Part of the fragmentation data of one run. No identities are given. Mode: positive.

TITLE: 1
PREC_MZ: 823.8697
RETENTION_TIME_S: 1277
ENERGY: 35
# m/z (Th)  I(rel)
65.404  85
76.128  92
110.489  91
111.748  100
114.650  95
133.713  83
140.919  90

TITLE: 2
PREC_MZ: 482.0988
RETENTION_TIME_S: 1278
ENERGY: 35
# m/z (Th)  I(rel)
57.493  83
63.775  86
76.541  83
80.559  83
88.580  89
89.392  95
110.516  100
165.038  91
167.860  98
321.415  97

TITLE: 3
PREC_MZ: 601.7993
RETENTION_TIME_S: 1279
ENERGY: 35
# m/z (Th)  I(rel)
66.889  88
70.998  96
339.226  100
435.819  91

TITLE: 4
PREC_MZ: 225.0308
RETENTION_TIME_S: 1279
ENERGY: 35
# m/z (Th)  I(rel)
69.603  71
84.388  83
119.178  83
172.015  85
184.069  82
189.418  100
220.536  85

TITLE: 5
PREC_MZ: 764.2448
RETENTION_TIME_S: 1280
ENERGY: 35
# m/z (Th)  I(rel)
99.107  85
115.860  90
166.199  98
598.146  100

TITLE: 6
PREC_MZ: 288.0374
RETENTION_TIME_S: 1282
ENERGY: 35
# m/z (Th)  I(rel)
52.033  80
54.394  71
61.480  82
79.425  91
89.633  82
93.274  100
122.595  98
168.070  90
198.723  98
257.606  100

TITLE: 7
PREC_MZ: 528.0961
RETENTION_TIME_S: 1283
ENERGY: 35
# m/z (Th)  I(rel)
142.002  86
210.249  93
236.929  85
282.181  100

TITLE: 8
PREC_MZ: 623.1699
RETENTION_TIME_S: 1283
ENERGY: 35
# m/z (Th)  I(rel)
54.369  67
56.936  71
64.665  68
65.712  74
71.476  74
86.218  99
95.670  83
245.614  82
384.567  96
438.914  100

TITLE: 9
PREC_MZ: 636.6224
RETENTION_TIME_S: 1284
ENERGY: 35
# m/z (Th)  I(rel)
65.677  81
73.425  81
97.837  83
98.852  76
102.735  84
115.142  87
133.639  86
177.767  84
187.025  79
211.667  100

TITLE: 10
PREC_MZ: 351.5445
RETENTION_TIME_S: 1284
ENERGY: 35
# m/z (Th)  I(rel)
75.916  77
130.872  87
136.128  97
164.128  100

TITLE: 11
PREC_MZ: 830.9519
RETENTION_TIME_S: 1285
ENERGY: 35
# m/z (Th)  I(rel)
59.510  63
69.291  68
103.800  72
209.829  95
307.534  79
352.752  100

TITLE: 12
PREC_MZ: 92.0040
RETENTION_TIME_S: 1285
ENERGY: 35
# m/z (Th)  I(rel)
50.152  92
60.282  72
65.471  100
70.291  81
75.976  95
81.289  98

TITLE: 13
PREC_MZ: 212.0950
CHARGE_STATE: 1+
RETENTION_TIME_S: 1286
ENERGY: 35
# m/z (Th)  I(rel)
52.532  80
56.029  70
83.528  76
106.353  80
112.319  100
126.103  77

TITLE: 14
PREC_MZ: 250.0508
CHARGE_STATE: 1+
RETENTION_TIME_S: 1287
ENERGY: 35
# m/z (Th)  I(rel)
84.104  93
119.091  92
191.824  100

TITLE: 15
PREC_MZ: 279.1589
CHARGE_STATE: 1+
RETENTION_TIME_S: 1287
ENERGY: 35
# m/z (Th)  I(rel)
57.179  74
58.416  73
68.991  85
74.050  81
154.366  91
156.463  84
267.503  88
271.636  100

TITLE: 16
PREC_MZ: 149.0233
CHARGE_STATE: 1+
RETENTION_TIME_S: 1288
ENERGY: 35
# m/z (Th)  I(rel)
53.449  74
54.003  77
61.782  78
61.810  100
91.088  83
119.886  99

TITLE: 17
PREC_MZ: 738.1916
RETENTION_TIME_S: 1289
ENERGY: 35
# m/z (Th)  I(rel)
53.950  98
56.921  95
134.156  98
172.899  100

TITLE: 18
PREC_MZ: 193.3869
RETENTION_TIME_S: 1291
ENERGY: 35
# m/z (Th)  I(rel)
60.615  76
61.028  75
91.696  89
161.927  100

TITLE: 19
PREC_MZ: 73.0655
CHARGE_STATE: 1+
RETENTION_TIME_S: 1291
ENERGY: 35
# m/z (Th)  I(rel)
59.054  100
66.564  91

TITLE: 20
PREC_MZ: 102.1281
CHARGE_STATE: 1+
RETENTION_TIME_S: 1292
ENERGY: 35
# m/z (Th)  I(rel)
51.909  86
78.515  83
81.925  89
88.119  100

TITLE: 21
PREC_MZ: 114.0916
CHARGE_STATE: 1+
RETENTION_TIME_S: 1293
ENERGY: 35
# m/z (Th)  I(rel)
55.481  100
56.847  94
61.631  98
74.646  95
79.783  98

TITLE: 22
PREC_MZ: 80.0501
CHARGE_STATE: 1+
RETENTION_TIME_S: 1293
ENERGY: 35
# m/z (Th)  I(rel)
77.559  100

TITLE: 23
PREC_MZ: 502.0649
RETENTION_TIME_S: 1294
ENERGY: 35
# m/z (Th)  I(rel)
72.387  76
73.020  86
73.407  82
94.373  94
108.806  98
172.324  95
179.707  99
408.436  100
419.303  99

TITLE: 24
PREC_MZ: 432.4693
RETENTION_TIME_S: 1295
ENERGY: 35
# m/z (Th)  I(rel)
54.220  20
54.859  20
64.550  22
75.009  25
78.419  24
83.321  22
98.985  100
119.566  25
176.301  24
351.311  26

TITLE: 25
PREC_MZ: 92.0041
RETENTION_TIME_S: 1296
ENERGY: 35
# m/z (Th)  I(rel)
52.325  83
56.587  81
67.165  91
80.758  100
87.511  89

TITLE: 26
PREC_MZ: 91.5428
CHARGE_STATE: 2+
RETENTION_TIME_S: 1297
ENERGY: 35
# m/z (Th)  I(rel)
54.750  40
56.027  37
63.008  100
76.866  54

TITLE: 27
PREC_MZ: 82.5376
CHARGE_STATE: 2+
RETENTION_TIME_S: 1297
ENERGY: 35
# m/z (Th)  I(rel)
72.465  80
77.590  78
84.458  83
119.776  92
126.511  84
146.973  100

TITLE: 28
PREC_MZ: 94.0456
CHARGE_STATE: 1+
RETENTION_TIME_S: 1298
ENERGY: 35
# m/z (Th)  I(rel)
67.055  35
71.030  100
76.095  38
80.035  28

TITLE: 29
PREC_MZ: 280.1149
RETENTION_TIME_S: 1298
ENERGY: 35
# m/z (Th)  I(rel)
53.747  82
54.450  77
56.360  76
56.577  94
57.410  87
59.483  92
84.599  79
114.503  89
142.558  95
241.957  100

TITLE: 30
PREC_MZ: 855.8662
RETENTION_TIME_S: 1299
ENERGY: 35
# m/z (Th)  I(rel)
75.867  73
75.942  70
122.354  100
164.575  67
177.856  68
214.521  72
634.615  82

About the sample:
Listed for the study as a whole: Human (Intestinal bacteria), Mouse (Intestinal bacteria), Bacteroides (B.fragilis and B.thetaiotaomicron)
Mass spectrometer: Thermo Q-Exactive HF
Material: microbial cells
Method: HILIC-HRMS
Treatment: 13C-labelled inulin tracer
Time: 24 h
Sample: sample source: Human feces
Title: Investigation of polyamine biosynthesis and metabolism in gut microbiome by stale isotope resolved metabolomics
